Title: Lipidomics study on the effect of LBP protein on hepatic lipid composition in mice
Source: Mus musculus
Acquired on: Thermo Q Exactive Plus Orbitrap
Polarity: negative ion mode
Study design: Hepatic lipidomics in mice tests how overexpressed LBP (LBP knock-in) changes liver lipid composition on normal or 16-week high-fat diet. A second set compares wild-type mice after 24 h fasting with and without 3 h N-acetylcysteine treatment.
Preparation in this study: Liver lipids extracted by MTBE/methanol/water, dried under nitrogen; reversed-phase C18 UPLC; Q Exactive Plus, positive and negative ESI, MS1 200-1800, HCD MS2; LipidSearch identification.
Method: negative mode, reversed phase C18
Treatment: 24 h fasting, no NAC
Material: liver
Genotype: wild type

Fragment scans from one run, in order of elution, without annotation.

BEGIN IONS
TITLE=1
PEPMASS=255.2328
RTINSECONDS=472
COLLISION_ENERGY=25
170.974 2
255.232 100
END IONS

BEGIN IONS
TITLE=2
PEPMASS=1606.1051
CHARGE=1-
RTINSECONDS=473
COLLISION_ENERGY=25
78.956 3
84.933 3
87.838 3
100.072 2
168.043 4
205.811 3
253.217 22
279.233 100
301.226 21
303.233 68
478.300 4
504.308 7
740.526 67
764.528 5
765.525 7
766.515 4
790.539 77
800.545 4
1058.502 3
END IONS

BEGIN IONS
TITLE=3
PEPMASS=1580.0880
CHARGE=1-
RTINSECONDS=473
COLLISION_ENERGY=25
110.945 5
253.217 32
255.233 23
257.227 9
279.233 100
284.015 4
301.219 31
303.233 6
448.547 5
478.301 5
480.305 6
619.745 6
740.523 98
764.524 98
790.536 5
824.549 7
832.015 5
1445.239 5
END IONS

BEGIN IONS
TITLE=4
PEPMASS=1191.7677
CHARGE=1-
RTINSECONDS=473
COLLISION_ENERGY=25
150.189 13
301.227 17
440.056 10
459.973 12
774.643 13
1191.771 100
END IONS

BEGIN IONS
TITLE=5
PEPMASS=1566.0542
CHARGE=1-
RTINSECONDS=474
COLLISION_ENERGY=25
78.675 11
98.278 9
255.233 35
279.232 52
281.228 33
283.244 28
303.235 33
325.218 24
327.233 75
438.534 10
452.285 13
476.281 17
512.013 10
598.785 9
623.381 13
760.492 79
786.512 100
END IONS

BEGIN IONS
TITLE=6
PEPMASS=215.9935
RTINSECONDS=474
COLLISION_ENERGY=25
144.008 2
215.994 100
END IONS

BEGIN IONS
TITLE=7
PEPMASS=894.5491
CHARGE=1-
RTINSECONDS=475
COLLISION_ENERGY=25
112.985 7
152.995 6
259.243 6
279.233 44
303.233 100
343.229 3
415.223 4
458.268 4
476.280 10
762.509 55
804.520 5
834.559 7
894.554 71
END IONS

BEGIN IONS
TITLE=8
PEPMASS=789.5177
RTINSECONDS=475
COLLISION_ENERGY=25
92.004 11
140.012 14
168.042 12
196.037 9
279.234 52
280.237 54
281.240 30
283.242 25
284.248 39
285.250 15
303.235 18
304.238 26
305.238 20
327.233 37
328.237 65
329.240 50
330.244 16
434.505 10
478.280 14
789.519 100
END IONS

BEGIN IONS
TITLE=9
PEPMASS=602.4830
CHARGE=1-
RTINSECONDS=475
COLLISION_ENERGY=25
301.223 1
602.483 100
END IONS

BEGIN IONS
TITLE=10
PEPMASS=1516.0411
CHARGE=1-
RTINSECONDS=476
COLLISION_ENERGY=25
89.632 8
99.157 10
100.325 8
135.555 11
212.188 11
228.483 12
253.217 25
255.232 98
256.236 18
279.231 15
281.228 79
301.234 13
303.233 49
325.217 39
326.220 18
452.278 24
736.497 21
737.491 24
760.490 100
761.494 92
END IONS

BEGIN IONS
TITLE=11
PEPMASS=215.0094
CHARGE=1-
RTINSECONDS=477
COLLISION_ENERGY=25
214.961 1
214.970 1
215.009 100
215.048 1
215.059 1
215.128 1
END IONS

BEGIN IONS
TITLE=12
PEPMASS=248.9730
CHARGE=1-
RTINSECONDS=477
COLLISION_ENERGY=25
248.912 1
248.973 100
249.035 1
END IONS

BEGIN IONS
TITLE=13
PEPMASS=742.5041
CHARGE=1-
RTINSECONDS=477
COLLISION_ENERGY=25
152.995 2
168.006 3
253.217 5
254.219 6
255.233 25
278.225 2
279.233 100
280.236 19
281.241 12
301.223 6
480.275 3
742.510 59
END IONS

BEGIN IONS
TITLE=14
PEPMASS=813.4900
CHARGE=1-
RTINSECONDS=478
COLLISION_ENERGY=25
152.995 5
241.217 6
242.221 4
255.233 23
279.233 73
301.217 6
303.233 28
304.237 18
329.247 7
330.252 5
391.224 3
483.272 4
505.303 3
745.503 100
745.658 4
753.523 15
END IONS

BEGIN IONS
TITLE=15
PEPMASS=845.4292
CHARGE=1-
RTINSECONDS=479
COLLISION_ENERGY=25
110.925 6
115.920 5
162.839 5
173.022 5
196.895 7
236.927 6
251.969 4
255.231 6
279.233 9
280.238 5
301.223 17
754.395 11
827.415 14
845.423 100
END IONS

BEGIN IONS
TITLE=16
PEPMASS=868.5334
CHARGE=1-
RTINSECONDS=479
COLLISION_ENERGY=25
87.008 14
112.985 100
228.990 8
255.233 23
279.232 9
301.217 44
303.232 7
452.276 7
736.489 29
868.532 48
END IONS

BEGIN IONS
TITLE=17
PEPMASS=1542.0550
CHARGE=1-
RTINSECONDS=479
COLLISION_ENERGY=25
82.817 3
84.499 4
140.011 3
174.080 3
196.037 4
227.180 4
255.233 48
279.235 4
281.228 41
301.220 17
303.232 3
325.217 32
327.234 7
452.278 13
521.390 3
562.249 3
681.262 4
736.490 4
760.333 3
760.492 100
760.653 3
786.501 6
END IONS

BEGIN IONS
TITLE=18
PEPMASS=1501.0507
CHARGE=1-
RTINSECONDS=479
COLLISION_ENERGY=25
78.866 6
90.823 5
98.265 7
104.123 6
183.334 6
200.260 7
255.232 28
279.233 78
299.243 6
745.503 100
END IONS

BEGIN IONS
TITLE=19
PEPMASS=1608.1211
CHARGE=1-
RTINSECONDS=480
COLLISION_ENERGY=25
85.170 2
279.233 100
504.310 6
766.540 72
826.562 3
END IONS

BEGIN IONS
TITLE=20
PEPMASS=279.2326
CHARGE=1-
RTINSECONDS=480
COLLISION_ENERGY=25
90.100 1
279.233 100
END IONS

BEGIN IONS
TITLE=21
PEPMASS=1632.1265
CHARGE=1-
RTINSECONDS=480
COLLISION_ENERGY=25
78.671 5
147.535 4
217.148 5
235.015 5
247.024 5
267.450 5
279.233 100
280.237 22
301.238 7
303.232 43
304.237 13
331.662 4
499.201 6
504.307 8
766.543 35
767.544 39
790.540 39
791.545 36
1557.228 6
END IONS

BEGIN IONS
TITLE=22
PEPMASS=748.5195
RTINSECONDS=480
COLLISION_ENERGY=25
140.011 7
196.038 6
229.196 6
241.217 79
255.233 9
256.236 7
279.233 7
280.236 11
281.244 10
282.251 5
283.243 41
327.233 100
420.252 3
438.263 17
END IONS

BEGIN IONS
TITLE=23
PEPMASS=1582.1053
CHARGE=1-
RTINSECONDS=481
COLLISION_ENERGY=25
82.280 2
168.043 3
253.218 7
255.233 11
277.217 29
279.233 100
301.206 2
504.311 4
740.524 54
766.377 2
766.540 60
800.547 2
826.553 3
END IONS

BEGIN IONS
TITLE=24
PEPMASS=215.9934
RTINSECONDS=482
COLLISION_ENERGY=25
144.008 2
215.993 100
END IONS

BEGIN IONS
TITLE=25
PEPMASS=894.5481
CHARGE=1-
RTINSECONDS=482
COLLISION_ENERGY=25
112.985 100
279.233 5
301.216 5
303.234 3
762.506 4
834.561 2
894.551 5
END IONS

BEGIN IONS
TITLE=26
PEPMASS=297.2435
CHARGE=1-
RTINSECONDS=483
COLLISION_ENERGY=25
263.705 4
297.243 100
END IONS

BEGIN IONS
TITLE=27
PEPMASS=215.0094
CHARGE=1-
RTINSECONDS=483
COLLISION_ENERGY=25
214.961 1
214.971 1
215.009 100
215.049 1
215.058 1
215.128 1
END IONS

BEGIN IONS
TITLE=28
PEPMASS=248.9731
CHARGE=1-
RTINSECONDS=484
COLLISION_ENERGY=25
248.973 100
249.035 1
249.151 1
END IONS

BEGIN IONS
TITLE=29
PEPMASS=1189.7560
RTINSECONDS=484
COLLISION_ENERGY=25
84.970 5
115.020 5
144.900 5
220.146 6
221.155 100
257.156 8
301.234 27
369.032 5
614.425 5
759.448 5
784.969 5
913.586 74
967.385 9
967.595 99
1189.754 75
END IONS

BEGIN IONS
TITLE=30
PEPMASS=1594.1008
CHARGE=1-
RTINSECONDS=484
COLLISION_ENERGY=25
80.418 5
87.368 4
100.613 4
102.215 4
129.115 4
199.488 4
241.217 16
279.233 100
301.207 7
301.242 7
303.233 49
504.309 6
752.521 67
766.540 76
812.528 5
1372.711 5
1586.505 5
END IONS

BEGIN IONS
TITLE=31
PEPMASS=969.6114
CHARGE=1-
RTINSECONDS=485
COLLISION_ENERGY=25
83.013 4
95.013 9
205.159 21
259.171 2
277.181 3
301.235 3
315.108 8
491.264 7
533.182 2
533.276 55
545.277 3
709.433 8
751.443 69
763.447 8
969.610 100
END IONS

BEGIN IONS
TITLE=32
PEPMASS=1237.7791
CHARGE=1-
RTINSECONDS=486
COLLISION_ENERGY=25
81.980 16
110.949 15
220.969 16
221.154 29
277.180 19
301.238 46
399.886 17
529.027 19
607.407 25
697.441 24
751.446 23
859.968 18
915.597 100
969.611 77
972.397 20
END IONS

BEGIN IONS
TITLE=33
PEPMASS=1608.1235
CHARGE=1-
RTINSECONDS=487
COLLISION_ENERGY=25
85.282 3
229.001 2
277.217 5
279.233 100
280.236 28
281.248 12
282.252 2
301.229 3
305.247 2
504.308 4
766.539 62
767.543 60
826.563 3
827.561 3
END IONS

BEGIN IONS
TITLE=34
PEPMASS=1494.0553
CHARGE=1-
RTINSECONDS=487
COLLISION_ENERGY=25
226.886 7
253.217 35
253.244 4
257.143 2
279.198 4
279.233 100
301.225 5
316.018 2
450.264 6
493.424 2
515.475 2
593.754 2
712.493 55
783.849 2
1388.061 2
END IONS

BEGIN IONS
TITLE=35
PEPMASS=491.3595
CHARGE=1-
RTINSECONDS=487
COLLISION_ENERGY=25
110.931 5
115.907 6
301.210 13
301.245 9
433.196 9
433.263 100
438.192 6
END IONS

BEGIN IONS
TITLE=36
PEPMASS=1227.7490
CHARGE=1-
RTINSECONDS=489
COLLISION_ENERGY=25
110.931 41
144.891 33
154.092 34
197.216 40
221.155 59
246.824 34
269.127 35
301.207 76
481.333 36
582.757 37
763.031 38
915.604 84
969.607 100
END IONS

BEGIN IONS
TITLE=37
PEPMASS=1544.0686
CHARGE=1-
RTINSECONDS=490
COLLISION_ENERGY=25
90.333 4
109.398 3
147.775 3
158.030 3
196.038 4
253.222 3
259.245 6
279.233 52
280.235 15
301.208 6
303.233 100
304.237 29
329.252 6
476.280 10
534.027 3
747.329 3
762.511 45
763.514 45
END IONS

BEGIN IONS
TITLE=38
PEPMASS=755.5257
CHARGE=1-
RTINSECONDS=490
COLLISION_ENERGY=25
84.865 3
93.857 3
108.075 3
279.233 100
281.248 9
301.210 10
303.234 7
304.237 6
426.421 4
492.298 4
755.520 30
END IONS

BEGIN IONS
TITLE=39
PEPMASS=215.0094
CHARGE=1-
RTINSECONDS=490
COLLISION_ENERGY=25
214.961 1
215.009 100
215.048 1
215.058 1
215.127 1
END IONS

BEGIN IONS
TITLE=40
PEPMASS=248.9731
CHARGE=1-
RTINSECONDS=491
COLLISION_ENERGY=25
248.911 1
248.973 100
249.034 1
END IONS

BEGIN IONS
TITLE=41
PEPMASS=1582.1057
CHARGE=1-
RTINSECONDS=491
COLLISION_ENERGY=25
87.658 4
101.107 3
108.925 3
170.565 3
255.232 24
256.237 5
277.217 76
277.250 2
278.219 20
279.233 100
279.287 3
280.236 28
281.248 9
301.228 22
480.308 5
504.310 5
540.019 4
622.749 3
740.523 40
741.528 45
766.540 54
767.544 49
END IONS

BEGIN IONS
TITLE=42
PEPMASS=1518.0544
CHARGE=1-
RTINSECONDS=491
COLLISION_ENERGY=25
78.958 3
98.272 2
104.166 2
140.011 4
196.038 3
229.222 3
255.233 8
257.229 3
259.243 7
279.233 46
280.236 12
301.218 11
302.220 4
303.233 100
304.236 32
476.279 6
736.490 10
737.492 9
762.509 46
763.357 3
763.512 52
876.628 2
END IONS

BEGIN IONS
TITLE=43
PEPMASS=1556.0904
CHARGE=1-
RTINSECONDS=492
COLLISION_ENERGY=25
82.280 3
255.233 28
277.217 92
480.309 8
740.524 100
800.546 5
END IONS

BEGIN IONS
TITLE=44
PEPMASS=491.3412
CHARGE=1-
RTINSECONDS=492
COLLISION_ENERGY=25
433.263 100
491.340 3
END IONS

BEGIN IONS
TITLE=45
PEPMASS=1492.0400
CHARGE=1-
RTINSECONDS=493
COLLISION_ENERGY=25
131.860 4
168.058 4
255.233 46
257.228 13
301.216 89
449.245 4
452.279 12
688.550 7
736.494 100
763.372 4
1055.187 4
1141.965 5
END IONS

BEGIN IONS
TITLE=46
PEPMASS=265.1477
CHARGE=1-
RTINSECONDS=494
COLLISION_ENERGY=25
96.959 9
265.148 100
END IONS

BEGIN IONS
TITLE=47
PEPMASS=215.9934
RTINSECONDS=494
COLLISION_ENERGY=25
144.008 2
215.993 100
END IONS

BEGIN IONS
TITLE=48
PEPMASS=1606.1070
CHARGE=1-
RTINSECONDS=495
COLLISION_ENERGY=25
82.280 3
87.837 4
168.042 2
229.197 2
255.233 61
277.217 80
283.243 17
301.205 3
327.233 53
462.303 2
480.310 16
740.524 90
740.677 2
790.539 100
800.543 4
850.555 4
END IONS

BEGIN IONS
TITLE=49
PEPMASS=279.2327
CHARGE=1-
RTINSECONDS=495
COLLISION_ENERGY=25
87.652 1
279.233 100
END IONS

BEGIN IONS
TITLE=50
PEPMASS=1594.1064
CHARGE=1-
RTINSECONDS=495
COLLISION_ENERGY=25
228.996 5
241.217 32
242.220 5
255.233 37
256.236 9
279.233 100
280.236 28
283.243 17
284.245 6
327.233 49
328.236 19
329.249 19
330.250 5
466.297 4
480.311 9
481.312 4
728.525 58
729.529 46
788.519 12
789.524 10
790.540 59
791.542 59
END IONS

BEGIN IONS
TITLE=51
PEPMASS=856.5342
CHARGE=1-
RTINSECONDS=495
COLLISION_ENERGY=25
110.932 14
112.985 100
301.238 12
329.247 20
525.524 11
697.120 12
734.682 13
END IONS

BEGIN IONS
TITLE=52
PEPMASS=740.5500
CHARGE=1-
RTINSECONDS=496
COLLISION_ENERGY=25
152.995 3
168.042 3
241.217 14
255.233 35
277.217 100
279.233 7
280.236 3
288.293 41
480.310 8
END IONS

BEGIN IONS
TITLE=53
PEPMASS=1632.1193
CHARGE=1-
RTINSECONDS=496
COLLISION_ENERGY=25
99.381 6
100.727 5
107.439 5
130.196 5
145.664 5
150.548 5
255.232 35
277.217 26
279.233 86
281.249 19
283.243 19
301.239 11
327.233 60
480.309 12
766.540 100
790.540 97
954.915 6
END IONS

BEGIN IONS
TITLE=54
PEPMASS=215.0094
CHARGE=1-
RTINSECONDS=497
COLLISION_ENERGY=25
214.961 1
215.009 100
215.058 1
215.128 1
END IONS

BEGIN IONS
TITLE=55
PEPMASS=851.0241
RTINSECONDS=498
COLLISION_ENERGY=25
168.043 6
224.069 4
229.196 6
255.233 68
256.236 9
283.243 37
284.247 8
327.233 100
328.236 22
462.302 3
480.310 17
481.312 4
790.540 61
791.543 40
END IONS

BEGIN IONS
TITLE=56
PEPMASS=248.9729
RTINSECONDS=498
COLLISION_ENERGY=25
248.973 100
249.035 1
249.148 1
END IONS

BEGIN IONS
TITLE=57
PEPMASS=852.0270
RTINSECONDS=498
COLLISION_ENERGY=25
87.948 3
168.042 7
224.069 5
229.196 5
230.199 3
255.233 65
256.236 35
257.239 2
283.243 30
284.247 25
327.233 77
328.236 72
329.241 6
462.300 2
463.303 3
480.310 12
481.313 14
790.538 5
791.543 100
792.546 31
END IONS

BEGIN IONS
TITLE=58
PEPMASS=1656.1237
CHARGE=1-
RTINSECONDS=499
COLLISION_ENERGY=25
87.837 4
87.948 3
168.042 4
224.069 3
229.196 5
255.233 56
256.236 12
283.243 31
284.246 8
327.233 85
328.236 26
462.300 2
480.309 15
481.313 5
790.540 100
791.543 94
850.560 3
851.564 4
END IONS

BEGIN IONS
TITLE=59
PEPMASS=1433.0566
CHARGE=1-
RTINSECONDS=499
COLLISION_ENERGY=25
168.043 3
255.233 24
283.243 14
301.237 3
327.233 43
480.308 5
627.500 100
790.540 77
END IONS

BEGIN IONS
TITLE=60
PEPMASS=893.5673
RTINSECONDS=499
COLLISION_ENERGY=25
85.880 3
87.008 32
88.003 100
255.232 6
301.236 3
317.263 3
327.232 6
641.727 3
790.542 8
END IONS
